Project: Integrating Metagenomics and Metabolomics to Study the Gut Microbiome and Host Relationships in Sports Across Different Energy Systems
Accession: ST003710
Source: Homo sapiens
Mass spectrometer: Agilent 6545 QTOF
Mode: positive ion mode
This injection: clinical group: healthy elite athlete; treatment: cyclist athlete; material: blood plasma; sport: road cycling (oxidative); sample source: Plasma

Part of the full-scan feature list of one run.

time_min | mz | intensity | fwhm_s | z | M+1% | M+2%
11.19 | 701.215 | 1.3e3 | 6 | - | - | -
11.21 | 677.219 | 2.2e3 | 3 | - | - | -
11.22 | 496.341 | 6.0e3 | 5 | 1 | 36 | -
11.24 | 84.937 | 1.4e3 | 19 | - | - | -
11.26 | 90.948 | 3.5e3 | 12 | - | - | -
11.26 | 281.051 | 1.8e3 | 6 | - | - | -
11.26 | 82.938 | 1.3e3 | 10 | - | - | -
11.27 | 315.196 | 5.9e3 | 4 | 1 | 28 | -
11.27 | 242.284 | 4.6e3 | 4 | - | - | -
11.27 | 468.345 | 4.0e3 | 5 | - | - | -
11.27 | 133.101 | 3.4e3 | 5 | - | - | -
11.27 | 337.178 | 3.0e3 | 4 | - | - | -
11.27 | 189.091 | 2.1e3 | 5 | - | - | -
11.27 | 105.070 | 1.7e3 | 20 | - | - | -
11.27 | 128.951 | 1.2e3 | 49 | - | - | -
11.31 | 454.294 | 7.6e3 | 5 | - | - | -
11.31 | 332.331 | 4.7e3 | 5 | - | - | -
11.31 | 478.294 | 3.3e3 | 5 | - | - | -
11.32 | 530.321 | 1.7e3 | 8 | - | - | -
11.32 | 304.056 | 1.2e3 | 4 | - | - | -
11.34 | 89.940 | 1.6e3 | 30 | - | - | -
11.34 | 158.191 | 1.3e3 | 5 | - | - | -
11.36 | 62.929 | 1.4e3 | 8 | - | - | -
11.37 | 522.347 | 5.2e3 | 6 | - | - | -
11.37 | 1039.633 | 2.5e3 | 4 | - | - | -
11.37 | 552.261 | 1.9e3 | 4 | - | - | -
11.37 | 543.326 | 1.9e3 | 6 | - | - | -
11.37 | 600.261 | 1.7e3 | 5 | - | - | -
11.37 | 783.338 | 1.6e3 | 4 | - | - | -
11.37 | 782.455 | 1.6e3 | 4 | - | - | -
11.39 | 770.965 | 6.9e3 | 4 | - | - | -
11.39 | 523.300 | 6.8e3 | 4 | - | - | -
11.39 | 1074.595 | 6.3e3 | 4 | 1 | 51 | -
11.39 | 459.249 | 6.3e3 | 4 | 1 | 20 | -
11.39 | 1035.640 | 4.8e3 | 4 | - | - | -
11.39 | 166.063 | 4.8e3 | 4 | - | - | -
11.39 | 522.798 | 4.5e3 | 4 | - | - | -
11.39 | 240.100 | 4.5e3 | 5 | - | - | -
11.39 | 755.492 | 4.4e3 | 4 | - | - | -
11.39 | 258.110 | 4.2e3 | 4 | - | - | -
